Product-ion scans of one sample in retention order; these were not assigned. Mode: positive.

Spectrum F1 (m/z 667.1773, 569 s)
peak_mz;INTENSITY
73.0464;21
147.0652;13
149.0470;31
167.0560;25
207.0305;12
221.0852;27
222.0863;9
225.0450;37
239.0937;28
267.0035;16
281.0520;14
283.2678;8
285.0134;23
299.0626;9
300.0594;8
311.2959;46
341.0183;64
342.0202;28
355.0726;25
356.0742;17
357.0708;12
359.0284;100
360.0302;31
361.0290;19
362.0320;8
429.0872;25
430.0931;19
431.0862;9

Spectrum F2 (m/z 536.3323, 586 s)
peak_mz;INTENSITY
225.0455;8
253.0407;21
281.2906;7
282.2816;100
283.2832;13
284.2927;9
285.0083;5
299.3081;15
309.1058;25
318.7910;6
336.8066;5
355.0698;11
365.1662;53
366.1758;11
382.8087;5
408.7836;5
422.2398;8
499.2757;9

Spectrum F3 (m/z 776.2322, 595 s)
peak_mz;INTENSITY
73.0463;7
149.0441;10
167.0563;9
223.0653;30
224.0636;6
225.0472;11
266.9993;10
281.0511;21
285.0105;16
286.0111;8
297.0811;6
299.0624;42
300.0646;8
341.0193;20
342.0191;9
355.0699;100
356.0701;36
357.0666;22
359.0291;30
360.0306;9
361.0282;5
371.1013;31
372.1021;14
373.0924;8
415.0363;7
429.0899;22
430.0910;11
445.1181;9

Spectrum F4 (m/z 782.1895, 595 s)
peak_mz;INTENSITY
150.0455;2
223.0623;5
224.0645;5
225.0504;3
282.0520;4
285.0098;4
287.0136;3
299.0621;6
300.0634;5
301.0584;4
343.0143;3
355.0731;10
356.0718;11
357.0676;11
358.0675;6
359.0313;3
359.0657;4
360.0354;3
361.0287;10
371.1067;3
372.1032;4
373.0961;3
374.0988;3
430.0887;3
431.0906;3
432.0879;3
587.5516;2
782.1888;100

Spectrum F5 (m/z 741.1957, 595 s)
peak_mz;INTENSITY
147.0649;21
149.0445;28
167.0547;19
221.0827;17
225.0437;26
239.0953;24
240.0945;9
281.0510;53
282.0519;15
283.0471;10
285.0115;9
299.0626;100
300.0638;33
301.0589;13
326.9696;8
341.0182;28
342.0174;9
343.0136;9
344.9773;20
355.0681;17
356.0706;8
359.0288;47
360.0288;17
361.0258;9
415.0354;21
416.0375;11
429.0921;17
503.1092;8

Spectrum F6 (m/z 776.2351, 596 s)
peak_mz;INTENSITY
73.0470;6
147.0643;6
149.0448;9
167.0556;8
223.0640;37
224.0647;8
225.0446;14
266.9995;8
281.0524;22
282.0507;8
285.0093;24
297.0852;11
299.0623;49
300.0641;11
301.0632;7
341.0176;22
355.0702;100
356.0708;38
357.0694;24
359.0281;36
360.0320;10
361.0273;7
371.1015;33
372.1007;11
373.0902;8
429.0894;35
430.0923;8
445.1210;15

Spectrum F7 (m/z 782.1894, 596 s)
peak_mz;INTENSITY
149.0445;3
223.0661;5
224.0646;3
281.0533;5
282.0517;4
285.0153;3
286.0167;2
287.0091;4
297.0842;2
299.0554;2
300.0659;6
301.0590;5
342.0219;3
343.0223;2
355.0715;8
356.0760;12
357.0688;18
358.0685;10
359.0319;4
360.0291;4
361.0235;5
371.1023;3
372.0992;4
373.1029;4
430.0885;2
431.0899;3
432.0964;3
782.1902;100

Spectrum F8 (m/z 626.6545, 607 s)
peak_mz;INTENSITY
190.9041;5
393.9726;4
477.9965;6
478.9892;5
541.0124;12
542.0084;5
623.0309;100
624.0350;72
625.0394;8

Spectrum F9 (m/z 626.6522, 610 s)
peak_mz;INTENSITY
190.9010;5
413.9775;4
456.9903;5
476.9987;6
478.9910;6
540.0061;10
541.0085;15
542.0121;7
559.0239;8
560.0212;5
622.0431;5
623.0327;100
624.0345;76
625.0348;11

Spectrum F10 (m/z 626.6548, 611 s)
peak_mz;INTENSITY
190.9018;5
355.0737;6
393.9715;7
456.9953;4
477.9955;5
478.9879;7
540.0085;6
541.0131;13
542.0143;5
559.0227;4
622.0342;6
623.0330;100
624.0338;66
625.0380;9

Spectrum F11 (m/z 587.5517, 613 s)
peak_mz;INTENSITY
558.0206;13
587.5484;100

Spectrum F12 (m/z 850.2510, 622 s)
peak_mz;INTENSITY
149.0448;6
223.0638;22
225.0428;8
266.9979;9
281.0513;15
285.0117;13
297.0826;8
299.0624;26
300.0642;9
301.0593;5
341.0194;13
342.0167;6
355.0701;100
356.0711;33
357.0683;18
359.0296;26
360.0314;9
361.0302;6
371.1006;34
372.1020;13
373.0954;7
415.0370;5
429.0881;29
430.0896;8
431.0884;6
445.1186;11
446.1200;5
447.1169;5

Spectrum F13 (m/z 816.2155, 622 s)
peak_mz;INTENSITY
147.0668;7
149.0439;28
150.0464;7
167.0557;11
207.0350;9
221.0836;22
222.0843;9
225.0428;18
239.0940;38
240.0964;6
241.0897;6
267.0006;14
281.0529;28
282.0505;12
285.0085;27
299.0621;75
300.0635;17
301.0562;7
341.0169;9
344.9756;7
355.0696;100
356.0706;44
357.0661;26
358.0739;6
359.0272;26
360.0268;10
415.0352;22
429.0857;11

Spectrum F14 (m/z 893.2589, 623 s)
peak_mz;INTENSITY
149.0450;6
167.0567;11
221.0830;9
223.0626;15
225.0440;6
239.0937;16
240.0965;5
281.0514;14
285.0109;13
297.0829;5
299.0625;32
300.0631;7
341.0203;11
355.0699;100
356.0703;41
357.0654;15
359.0315;26
360.0324;9
361.0249;7
371.1016;28
372.1006;10
373.0916;9
415.0374;12
429.0880;29
430.0853;12
431.0883;9
445.1238;13
503.1040;6

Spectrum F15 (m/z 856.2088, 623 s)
peak_mz;INTENSITY
223.0640;15
224.0631;12
225.0432;8
225.0615;12
281.0506;10
285.0106;8
299.0583;19
300.0625;16
301.0580;15
302.0699;9
341.0158;10
342.0188;11
355.0729;46
356.0715;52
357.0681;36
358.0695;15
359.0335;15
360.0292;11
361.0235;11
362.0250;8
371.1020;11
372.1014;10
373.0958;21
430.0919;8
431.0842;14
432.0926;9
447.1205;9
856.2088;100

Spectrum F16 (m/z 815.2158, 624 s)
peak_mz;INTENSITY
73.0466;11
147.0655;7
149.0442;22
167.0547;15
207.0388;6
221.0825;24
225.0421;15
239.0954;45
266.9992;19
281.0519;21
282.0476;7
283.0595;6
285.0111;21
286.0151;6
299.0608;46
300.0617;14
301.0576;6
326.9660;7
341.0187;10
344.9743;7
355.0711;100
356.0730;33
357.0664;13
358.0632;8
359.0267;25
415.0393;15
418.9951;7
429.0864;9

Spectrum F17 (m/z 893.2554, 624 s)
peak_mz;INTENSITY
73.0455;8
149.0429;9
167.0565;11
190.9016;8
221.0835;9
223.0622;19
225.0446;7
239.0963;18
281.0540;11
285.0098;12
297.0876;9
299.0662;31
300.0621;8
341.0177;9
355.0698;100
356.0704;41
357.0647;18
359.0304;28
360.0281;11
361.0309;7
371.0992;20
372.1017;7
373.0861;7
415.0320;8
429.0925;13
430.0877;13
445.1127;8
503.1111;7

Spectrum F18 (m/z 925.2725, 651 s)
peak_mz;INTENSITY
223.0630;17
225.0477;5
281.0504;18
285.0116;14
286.0092;5
297.0838;13
299.0615;26
300.0604;8
341.0211;13
355.0710;100
356.0697;31
357.0656;18
358.0656;6
359.0283;36
360.0320;7
361.0290;7
371.1008;40
372.1019;16
373.0953;10
374.0840;4
415.0352;6
429.0869;27
430.0854;18
431.0887;7
445.1181;22
446.1187;7
447.1131;4
922.0174;14

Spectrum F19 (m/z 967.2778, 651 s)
peak_mz;INTENSITY
149.0461;11
223.0626;9
225.0434;14
239.0923;17
281.0504;12
282.0535;7
285.0154;9
297.0803;7
299.0612;31
300.0638;7
341.0193;14
355.0702;100
356.0697;32
357.0685;21
359.0294;38
361.0271;7
371.1031;32
372.1026;11
373.0899;6
374.0936;7
415.0459;9
429.0904;44
430.0909;26
431.0889;10
432.0863;6
445.1236;11
446.1189;7
447.1238;7

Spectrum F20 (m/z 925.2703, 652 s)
peak_mz;INTENSITY
149.0454;8
190.9024;6
221.0826;8
223.0654;15
225.0431;5
266.9994;8
281.0521;16
285.0092;12
297.0841;5
299.0631;30
300.0648;10
341.0164;18
355.0698;100
356.0695;34
357.0684;19
359.0296;27
360.0286;8
371.1012;46
372.0974;12
373.1019;11
415.0361;6
429.0907;28
430.0887;9
431.0861;12
445.1226;12
446.1209;6
447.1136;5
922.0051;16

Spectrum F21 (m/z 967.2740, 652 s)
peak_mz;INTENSITY
149.0454;14
167.0575;9
221.0859;12
223.0636;17
225.0379;7
239.0967;11
281.0546;11
297.0848;8
299.0625;28
300.0592;7
301.0612;8
341.0244;18
355.0690;100
356.0697;27
357.0698;21
359.0290;41
360.0283;10
361.0265;8
371.1031;27
372.1033;11
373.0861;10
415.0359;10
429.0887;65
430.0907;28
431.0896;18
445.1242;12
447.1107;7
503.1054;8

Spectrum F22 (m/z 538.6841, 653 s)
peak_mz;INTENSITY
95.0861;6
223.0656;6
225.0443;17
264.2669;7
265.2684;5
281.2937;17
282.2809;100
283.2834;13
285.0090;8
299.0622;10
299.3042;23
300.3090;5
318.7915;29
319.8028;6
336.7990;12
337.8155;6
355.0709;11
356.0775;8
357.0687;6
363.7928;11
371.1075;5
381.8019;20
408.7865;14
426.7922;17
427.7977;6
453.7864;14

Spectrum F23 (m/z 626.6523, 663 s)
peak_mz;INTENSITY
331.9543;4
355.0729;5
456.9887;6
477.9965;5
478.9871;4
541.0111;16
542.0126;9
559.0272;6
622.0317;6
623.0317;100
624.0344;69
625.0396;11

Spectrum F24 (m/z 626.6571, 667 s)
peak_mz;INTENSITY
356.0730;5
394.9697;5
456.9884;7
477.9885;4
479.9951;6
540.0049;5
541.0077;11
542.0106;7
560.0227;5
622.0232;5
623.0321;100
624.0324;79
625.0339;11

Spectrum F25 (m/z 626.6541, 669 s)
peak_mz;INTENSITY
190.9036;9
285.0080;4
355.0658;4
394.9766;4
414.9793;5
456.9992;5
476.9952;6
477.9936;5
478.9957;6
540.0068;4
541.0123;13
542.0077;10
559.0248;6
623.0314;100
624.0367;89
625.0416;12

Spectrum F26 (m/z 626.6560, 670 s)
peak_mz;INTENSITY
190.9011;8
289.9420;5
355.0704;9
394.9752;4
477.9860;7
479.0013;6
540.0119;5
541.0085;15
542.0078;13
623.0325;100
624.0322;60
625.0336;9

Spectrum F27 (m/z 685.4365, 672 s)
peak_mz;INTENSITY
190.9012;2
685.4366;100

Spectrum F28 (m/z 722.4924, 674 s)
peak_mz;INTENSITY
439.2011;8
495.2684;38
496.2736;12
551.3275;43
552.3341;12
553.3381;4
607.3922;34
608.3965;15
663.4543;23
664.4583;15
685.4377;100
686.4409;34

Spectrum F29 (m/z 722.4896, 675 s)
peak_mz;INTENSITY
190.9009;5
439.2082;6
495.2688;41
496.2731;12
551.3325;44
552.3307;12
607.3915;37
608.3956;11
663.4534;25
664.4625;11
685.4375;100
686.4421;36

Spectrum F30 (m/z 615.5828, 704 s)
peak_mz;INTENSITY
158.9647;2
615.5812;100

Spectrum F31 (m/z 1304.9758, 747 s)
peak_mz;INTENSITY
683.9561;11
685.9329;4
685.9680;7
701.9604;100
702.9595;14
703.9633;37
704.9620;4
705.9567;4
711.9517;13
712.9667;5
713.9575;13
1304.9692;19

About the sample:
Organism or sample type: Acinonyx jubatus
Mass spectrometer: maXis
Study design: Fecal metabolomes of captive cheetahs were profiled during a planned diet change, as part of a study of cheetah liver necrosis syndrome.
Treatment: diet transition phase 2
Method: C18 UHPLC, maXis Q-TOF, positive mode
Material: feces
Extract: 50% methanol
Data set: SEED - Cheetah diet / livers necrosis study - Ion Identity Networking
